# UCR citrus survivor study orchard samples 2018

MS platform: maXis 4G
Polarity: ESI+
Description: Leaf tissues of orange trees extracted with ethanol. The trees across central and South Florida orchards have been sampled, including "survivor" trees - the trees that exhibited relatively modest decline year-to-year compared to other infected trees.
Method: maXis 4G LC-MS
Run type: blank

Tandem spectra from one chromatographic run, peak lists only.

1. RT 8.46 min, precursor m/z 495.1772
162.978 (362)
163.144 (299)
165.058 (462)
168.040 (308)
172.057 (362)
172.972 (317)
173.077 (381)
178.873 (299)
189.054 (299)
199.076 (371)
229.086 (562)
243.063 (299)
251.067 (3660)
252.075 (489)
253.102 (353)
254.924 (399)
264.053 (353)
265.083 (10000)
266.040 (335)
266.085 (1666)
267.031 (924)
267.100 (4719)
268.103 (1631)
269.077 (960)
288.101 (299)
306.046 (308)
349.011 (308)
371.101 (670)
380.105 (362)
384.128 (444)
391.031 (308)
396.111 (353)
458.105 (353)
462.226 (362)
493.240 (534)
493.364 (308)

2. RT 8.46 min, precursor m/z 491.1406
116.063 (599)
121.103 (768)
139.072 (936)
141.055 (917)
184.987 (580)
202.052 (974)
204.922 (936)
218.921 (674)
229.088 (1329)
251.069 (2866)
258.098 (917)
259.096 (1798)
260.097 (1461)
261.178 (618)
265.085 (10000)
266.085 (2003)
267.100 (1405)
273.077 (712)
280.793 (656)
281.086 (917)
285.114 (1143)
290.074 (637)
298.979 (693)
348.081 (731)
349.245 (693)
367.155 (618)
377.116 (936)
379.130 (1180)
380.264 (599)
384.300 (749)
386.112 (1760)
397.074 (674)
429.154 (656)
430.943 (599)
448.417 (599)
468.846 (843)

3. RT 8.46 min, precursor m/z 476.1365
131.083 (485)
137.063 (485)
157.016 (498)
171.035 (390)
205.037 (350)
205.078 (457)
206.952 (390)
208.990 (592)
229.086 (1117)
230.751 (498)
243.100 (538)
245.098 (673)
246.120 (552)
249.110 (538)
250.997 (431)
251.068 (10000)
252.070 (1494)
254.981 (363)
257.061 (377)
266.073 (740)
267.008 (525)
269.077 (1508)
277.034 (444)
278.903 (552)
279.191 (377)
303.089 (444)
323.123 (390)
336.084 (417)
363.040 (471)
371.108 (632)
372.101 (538)
387.063 (457)
435.162 (404)
473.242 (363)
473.285 (363)
474.068 (417)

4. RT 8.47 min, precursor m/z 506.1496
129.072 (443)
148.959 (396)
168.055 (431)
183.099 (443)
229.082 (385)
231.095 (420)
233.977 (513)
243.065 (385)
251.069 (4534)
252.105 (664)
259.096 (3567)
261.110 (723)
263.066 (501)
265.084 (4045)
266.078 (1014)
269.078 (1666)
273.073 (431)
275.168 (548)
280.082 (431)
281.079 (10000)
281.127 (513)
282.080 (769)
290.827 (490)
295.114 (408)
299.089 (1783)
327.048 (478)
346.126 (431)
348.092 (443)
380.100 (443)
384.106 (408)
401.114 (1038)
415.114 (466)
440.208 (466)
447.236 (513)
458.869 (466)
476.146 (431)

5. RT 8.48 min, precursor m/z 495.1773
95.051 (383)
131.002 (363)
222.193 (422)
228.075 (373)
237.114 (383)
240.085 (363)
243.173 (314)
251.067 (5142)
252.067 (1119)
253.042 (324)
263.156 (373)
265.082 (10000)
266.086 (1531)
267.097 (5200)
268.108 (1158)
269.048 (353)
269.077 (883)
269.113 (559)
285.109 (559)
288.922 (432)
291.067 (402)
302.917 (324)
347.073 (402)
367.652 (540)
371.102 (1050)
377.172 (353)
379.119 (353)
384.108 (314)
388.100 (324)
388.650 (481)
394.095 (334)
402.133 (324)
419.136 (334)
461.207 (343)
473.981 (353)
493.172 (353)

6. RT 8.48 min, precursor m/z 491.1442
93.069 (587)
125.037 (587)
139.888 (553)
163.106 (829)
175.077 (570)
197.115 (622)
206.061 (760)
210.060 (639)
213.065 (691)
214.965 (553)
229.085 (1036)
237.108 (605)
245.119 (1105)
251.069 (1744)
256.053 (605)
259.097 (1088)
260.098 (1882)
261.177 (605)
263.065 (587)
265.082 (10000)
266.090 (656)
267.099 (1088)
269.081 (1191)
273.070 (1399)
275.054 (898)
285.115 (795)
288.929 (553)
289.104 (587)
292.095 (587)
323.071 (829)
366.070 (760)
377.096 (622)
378.099 (570)
382.096 (656)
385.905 (708)
395.102 (639)

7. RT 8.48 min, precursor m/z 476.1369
174.902 (258)
183.081 (258)
184.024 (219)
211.072 (219)
213.064 (200)
229.081 (1143)
230.075 (336)
233.173 (239)
239.036 (310)
244.051 (219)
245.120 (316)
247.116 (258)
249.180 (219)
250.144 (394)
251.068 (10000)
252.076 (704)
258.147 (291)
269.080 (1698)
270.080 (374)
276.078 (232)
278.238 (226)
280.234 (226)
285.042 (265)
310.137 (219)
324.127 (219)
327.060 (200)
358.965 (226)
361.234 (258)
371.098 (1608)
380.110 (219)
382.991 (219)
403.930 (303)
429.010 (219)
441.062 (213)
454.128 (200)
463.201 (226)

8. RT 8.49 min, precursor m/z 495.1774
75.910 (316)
149.018 (389)
150.091 (334)
174.044 (289)
179.040 (298)
189.056 (344)
209.066 (334)
214.061 (344)
237.107 (352)
243.102 (307)
244.138 (352)
251.035 (362)
251.067 (5264)
252.072 (705)
256.074 (316)
259.099 (307)
265.083 (10000)
266.088 (2025)
266.874 (316)
267.043 (570)
267.098 (5444)
268.097 (1320)
269.081 (561)
270.076 (307)
281.094 (352)
285.109 (533)
285.139 (443)
302.041 (352)
347.121 (326)
386.105 (669)
393.114 (352)
402.119 (298)
426.895 (452)
459.077 (316)
484.015 (289)
493.236 (416)

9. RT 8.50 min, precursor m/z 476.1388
82.946 (405)
95.081 (304)
107.086 (304)
137.055 (395)
147.042 (354)
157.087 (304)
171.993 (455)
189.054 (445)
198.043 (395)
217.017 (364)
228.998 (294)
229.084 (2014)
232.139 (374)
237.049 (324)
245.111 (405)
245.130 (294)
251.067 (10000)
252.070 (1549)
258.090 (304)
265.082 (304)
265.257 (425)
267.044 (324)
269.077 (1993)
272.896 (374)
287.123 (506)
287.790 (445)
300.009 (455)
307.053 (314)
324.103 (334)
362.113 (324)
371.107 (810)
371.318 (405)
373.280 (314)
384.142 (314)
400.971 (334)
474.290 (385)

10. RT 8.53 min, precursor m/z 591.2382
81.030 (1614)
81.069 (538)
125.056 (1646)
137.099 (649)
197.081 (538)
211.082 (585)
243.173 (934)
244.180 (743)
249.045 (570)
265.081 (1092)
266.090 (743)
267.130 (775)
269.082 (649)
272.926 (570)
283.100 (886)
284.985 (633)
312.122 (554)
321.134 (570)
325.815 (617)
326.984 (807)
335.122 (839)
337.021 (538)
345.237 (2786)
346.241 (1503)
349.144 (10000)
350.153 (2500)
351.144 (712)
355.131 (791)
363.103 (633)
379.133 (570)
381.917 (633)
393.114 (681)
444.019 (538)
446.095 (617)
475.131 (681)
477.076 (775)

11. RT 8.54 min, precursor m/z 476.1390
119.084 (330)
150.051 (371)
166.094 (506)
187.032 (433)
217.102 (371)
227.021 (516)
229.082 (1259)
234.981 (361)
235.131 (392)
245.117 (1425)
249.125 (310)
251.069 (10000)
251.222 (361)
252.080 (341)
266.070 (1589)
269.077 (1311)
270.080 (361)
283.162 (341)
285.042 (361)
297.078 (310)
299.112 (310)
317.151 (361)
331.040 (536)
335.008 (320)
337.044 (289)
355.007 (547)
359.116 (289)
365.106 (279)
370.085 (310)
371.047 (289)
371.102 (1951)
373.077 (413)
373.107 (330)
378.975 (310)
434.791 (289)
466.267 (330)

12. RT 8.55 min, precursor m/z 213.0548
84.958 (1439)
85.961 (863)
95.082 (815)
97.991 (959)
109.068 (720)
119.010 (288)
119.082 (815)
124.080 (671)
125.984 (432)
127.008 (1007)
130.980 (935)
132.931 (623)
135.078 (576)
141.112 (695)
152.028 (743)
156.087 (792)
157.066 (767)
158.018 (863)
158.072 (887)
161.039 (887)
166.091 (1055)
178.080 (623)
185.056 (528)
192.122 (839)
213.057 (10000)

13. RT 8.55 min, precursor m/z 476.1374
107.088 (520)
131.079 (491)
142.095 (535)
145.015 (693)
163.071 (419)
204.889 (419)
213.054 (1041)
218.068 (506)
223.970 (665)
227.073 (535)
229.081 (636)
237.009 (491)
245.115 (1287)
248.064 (520)
251.071 (10000)
252.070 (766)
256.879 (419)
257.064 (607)
259.099 (506)
269.077 (1821)
275.078 (592)
276.979 (390)
321.102 (477)
331.974 (462)
341.084 (477)
345.154 (434)
351.292 (535)
362.109 (549)
371.100 (1735)
380.117 (491)
408.898 (419)
424.122 (462)
435.149 (520)
437.207 (448)
460.173 (650)
474.212 (636)

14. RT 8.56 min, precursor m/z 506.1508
119.016 (525)
143.053 (501)
178.045 (465)
191.179 (430)
215.059 (406)
217.050 (430)
225.100 (513)
228.081 (442)
229.093 (716)
235.073 (430)
247.127 (537)
250.109 (561)
251.068 (6909)
252.067 (752)
256.072 (573)
259.100 (1133)
265.085 (2303)
266.088 (836)
267.099 (537)
268.102 (465)
269.075 (847)
272.031 (406)
277.105 (501)
278.128 (632)
280.131 (537)
281.080 (10000)
281.132 (394)
282.088 (752)
286.090 (394)
299.086 (2076)
300.090 (549)
345.239 (525)
366.118 (847)
395.090 (394)
401.119 (836)
485.200 (406)

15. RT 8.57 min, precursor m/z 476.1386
80.949 (363)
135.085 (475)
141.025 (826)
165.074 (563)
169.081 (400)
181.090 (400)
184.987 (400)
187.034 (438)
189.005 (413)
191.058 (450)
199.137 (688)
205.047 (375)
227.045 (463)
229.085 (1227)
245.016 (651)
245.129 (450)
251.069 (10000)
252.073 (1127)
257.066 (513)
260.096 (413)
267.035 (363)
269.076 (939)
275.075 (425)
285.066 (438)
297.042 (450)
299.207 (438)
318.988 (588)
331.099 (363)
355.032 (363)
364.843 (363)
371.109 (701)
380.110 (1051)
383.105 (400)
415.247 (400)
418.309 (413)
419.237 (488)

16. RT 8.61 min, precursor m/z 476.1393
135.073 (869)
139.006 (494)
161.136 (665)
203.176 (528)
211.072 (886)
213.052 (562)
219.142 (613)
229.085 (1329)
230.084 (1244)
243.099 (494)
245.078 (426)
245.114 (665)
246.130 (648)
250.946 (715)
251.018 (528)
251.067 (10000)
252.068 (1158)
257.066 (954)
263.194 (511)
269.077 (4072)
279.265 (494)
301.023 (767)
303.048 (835)
313.035 (460)
322.919 (494)
326.147 (665)
346.984 (443)
349.173 (494)
356.114 (630)
361.760 (767)
371.101 (4736)
372.096 (698)
378.816 (443)
379.226 (715)
393.198 (784)
419.135 (494)

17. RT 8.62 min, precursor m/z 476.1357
80.946 (558)
81.040 (543)
97.064 (437)
116.062 (513)
149.025 (543)
197.966 (407)
203.184 (1101)
211.079 (679)
229.086 (1493)
230.093 (1056)
235.015 (483)
241.088 (543)
243.021 (392)
245.114 (1191)
246.115 (453)
249.019 (513)
251.069 (10000)
251.126 (483)
252.073 (1855)
253.131 (498)
257.060 (498)
266.074 (528)
269.080 (2986)
270.017 (483)
286.101 (437)
290.894 (422)
305.046 (453)
332.081 (407)
351.127 (422)
356.120 (513)
359.079 (483)
371.106 (2006)
372.892 (498)
380.112 (649)
383.955 (437)
428.523 (422)

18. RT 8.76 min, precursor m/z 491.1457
90.977 (515)
97.067 (853)
119.089 (547)
129.037 (644)
141.069 (531)
157.053 (564)
177.059 (596)
194.999 (547)
195.100 (644)
213.054 (709)
215.069 (580)
227.064 (789)
229.083 (580)
243.098 (515)
244.082 (709)
247.070 (757)
251.069 (4492)
256.092 (515)
259.094 (692)
260.110 (676)
260.978 (676)
265.085 (10000)
266.087 (1724)
267.100 (2964)
269.077 (1176)
285.069 (628)
303.061 (547)
352.922 (660)
379.124 (822)
386.110 (2078)
386.172 (596)
387.020 (676)
387.112 (515)
408.698 (628)
432.957 (515)
489.391 (515)

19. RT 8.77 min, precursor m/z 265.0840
83.084 (7062)
95.086 (5099)
159.031 (5493)
168.056 (6081)
182.046 (5886)
200.059 (9610)
214.013 (4904)
218.071 (4118)
229.079 (8434)
239.067 (10000)
256.031 (8434)

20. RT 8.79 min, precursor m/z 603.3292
81.033 (2151)
115.077 (449)
125.054 (1385)
136.050 (646)
163.149 (1385)
182.022 (528)
203.180 (1227)
229.085 (449)
239.008 (488)
243.174 (4434)
245.170 (528)
253.094 (778)
269.096 (475)
275.053 (515)
280.131 (528)
281.083 (2374)
330.039 (515)
345.185 (752)
345.243 (9775)
346.246 (3364)
348.352 (488)
349.140 (10000)
350.140 (2137)
358.117 (462)
361.170 (462)
361.228 (1293)
369.102 (844)
371.129 (462)
379.083 (528)
379.848 (515)
386.113 (1517)
427.188 (475)
474.856 (462)
490.665 (475)
580.172 (528)
601.349 (554)

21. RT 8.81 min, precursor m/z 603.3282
80.947 (598)
95.087 (1089)
125.056 (5977)
126.065 (879)
143.069 (1143)
151.148 (633)
163.147 (668)
164.152 (685)
171.039 (633)
175.151 (809)
190.906 (650)
203.177 (685)
238.045 (826)
243.173 (7734)
250.109 (633)
257.222 (826)
270.038 (650)
272.072 (1266)
280.132 (1423)
281.080 (1442)
284.357 (633)
289.898 (738)
292.128 (615)
301.045 (685)
315.049 (1125)
333.056 (633)
345.241 (8438)
346.241 (4006)
349.142 (10000)
350.138 (1002)
360.228 (879)
366.086 (633)
371.091 (650)
386.109 (1283)
387.142 (756)
535.875 (668)

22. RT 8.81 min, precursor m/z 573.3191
81.014 (537)
81.030 (2483)
125.055 (2402)
126.061 (993)
133.098 (591)
144.071 (456)
147.119 (577)
163.147 (550)
183.099 (1020)
203.175 (899)
226.051 (456)
243.170 (4229)
251.074 (537)
255.130 (510)
260.986 (645)
269.079 (645)
272.035 (510)
288.858 (443)
306.924 (658)
319.669 (564)
343.221 (550)
345.242 (9600)
346.025 (658)
346.247 (2013)
348.033 (483)
349.103 (631)
349.142 (10000)
350.135 (698)
358.238 (577)
367.654 (617)
379.067 (1074)
380.078 (591)
384.141 (497)
438.274 (443)
463.172 (443)
571.125 (859)

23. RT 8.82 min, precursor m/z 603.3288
81.031 (2742)
107.084 (371)
125.056 (2849)
126.060 (624)
133.047 (468)
211.095 (361)
215.071 (488)
223.029 (420)
229.087 (459)
232.997 (468)
243.172 (2761)
244.154 (488)
249.041 (468)
262.188 (536)
265.087 (371)
274.916 (449)
281.075 (820)
283.020 (400)
283.098 (420)
299.085 (400)
302.988 (420)
316.057 (420)
345.147 (449)
345.244 (7861)
346.245 (2771)
347.247 (468)
349.142 (10000)
350.150 (1171)
362.056 (371)
363.297 (459)
386.108 (478)
465.211 (390)
474.978 (400)
478.125 (605)
491.151 (459)
511.060 (371)

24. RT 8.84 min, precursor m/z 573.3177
81.032 (3027)
95.086 (739)
119.083 (634)
125.056 (1725)
160.129 (634)
161.131 (669)
175.029 (598)
177.040 (616)
183.094 (898)
184.104 (739)
203.921 (757)
208.034 (634)
243.179 (2676)
244.178 (968)
249.151 (898)
253.143 (616)
257.077 (1091)
285.217 (598)
287.992 (651)
299.021 (775)
321.098 (598)
345.237 (9014)
346.241 (6304)
347.080 (951)
349.090 (916)
349.142 (10000)
350.139 (1003)
352.137 (634)
361.056 (1074)
379.067 (951)
388.107 (1057)
396.253 (792)
423.209 (616)
460.094 (775)
466.121 (739)
549.056 (862)

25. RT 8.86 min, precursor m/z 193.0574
89.962 (1125)
106.005 (1559)
107.083 (1255)
134.020 (3376)
135.042 (1385)
145.048 (1385)
160.015 (1646)
161.036 (10000)
165.071 (2122)
170.039 (3550)
170.109 (1688)
170.960 (909)
178.021 (1472)
179.048 (5410)
182.053 (1559)
190.164 (693)
191.002 (1515)
191.053 (1948)

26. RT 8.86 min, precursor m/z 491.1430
96.090 (799)
107.084 (847)
111.084 (726)
163.151 (920)
199.100 (1307)
212.902 (969)
217.048 (1235)
217.089 (799)
226.024 (872)
235.157 (847)
237.110 (799)
244.105 (726)
250.174 (1259)
251.070 (3147)
259.094 (799)
260.113 (872)
261.146 (702)
263.057 (992)
265.083 (10000)
267.105 (992)
269.085 (1332)
281.073 (1017)
289.923 (872)
312.015 (969)
314.941 (775)
324.115 (751)
348.055 (799)
350.956 (702)
361.212 (1017)
369.098 (969)
375.126 (992)
377.126 (775)
378.105 (702)
386.118 (2786)
386.177 (823)
447.047 (823)

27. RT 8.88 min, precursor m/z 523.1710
81.070 (1051)
99.090 (718)
110.068 (872)
164.057 (820)
181.062 (667)
195.050 (1077)
203.180 (718)
227.047 (1128)
229.041 (641)
242.043 (846)
249.113 (718)
252.952 (641)
265.085 (10000)
265.234 (769)
266.089 (1333)
267.098 (4666)
275.069 (948)
281.007 (923)
281.080 (5977)
282.077 (923)
283.089 (1307)
290.084 (1102)
295.160 (692)
299.097 (1359)
308.070 (718)
311.195 (692)
339.030 (667)
348.921 (718)
365.113 (923)
367.067 (641)
372.190 (1025)
384.046 (718)
387.108 (769)
411.043 (769)
413.210 (1102)
420.232 (743)

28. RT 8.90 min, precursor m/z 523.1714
163.149 (361)
197.086 (406)
199.068 (429)
228.075 (316)
248.052 (429)
250.174 (339)
261.082 (316)
265.085 (10000)
266.084 (2268)
267.096 (1558)
268.103 (553)
270.010 (372)
275.035 (327)
280.136 (361)
281.079 (5239)
281.149 (417)
282.083 (474)
283.098 (316)
295.195 (451)
296.252 (440)
297.070 (350)
299.091 (1569)
311.068 (350)
331.046 (305)
379.061 (361)
380.098 (361)
386.112 (350)
411.123 (440)
414.116 (429)
454.841 (305)
456.897 (440)
458.078 (361)
463.130 (519)
470.026 (643)
474.992 (327)
479.222 (327)

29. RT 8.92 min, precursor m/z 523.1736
115.963 (640)
139.935 (509)
195.069 (509)
212.968 (611)
221.080 (597)
237.112 (582)
257.074 (568)
259.098 (466)
264.110 (655)
265.043 (742)
265.085 (10000)
266.080 (1558)
266.140 (495)
267.009 (699)
267.071 (655)
267.100 (2502)
267.156 (524)
281.079 (3887)
282.082 (1106)
283.111 (582)
285.109 (568)
287.062 (728)
290.005 (495)
297.052 (466)
299.087 (714)
314.092 (553)
324.115 (539)
329.162 (509)
335.659 (451)
361.138 (509)
375.279 (655)
378.667 (509)
387.103 (451)
390.028 (466)
411.134 (728)
476.175 (539)

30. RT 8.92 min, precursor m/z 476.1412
124.990 (486)
137.057 (449)
149.012 (312)
186.061 (424)
195.101 (698)
204.837 (449)
205.073 (511)
214.067 (411)
215.945 (337)
229.084 (723)
242.107 (424)
243.063 (648)
243.174 (324)
244.978 (411)
249.083 (411)
249.140 (374)
251.068 (10000)
252.069 (1509)
259.085 (324)
266.066 (411)
269.086 (1808)
275.078 (349)
294.110 (337)
305.047 (362)
315.097 (387)
335.121 (623)
340.116 (337)
348.070 (349)
349.139 (723)
362.099 (524)
371.106 (2020)
371.321 (511)
373.141 (362)
379.059 (524)
380.112 (486)
391.217 (387)
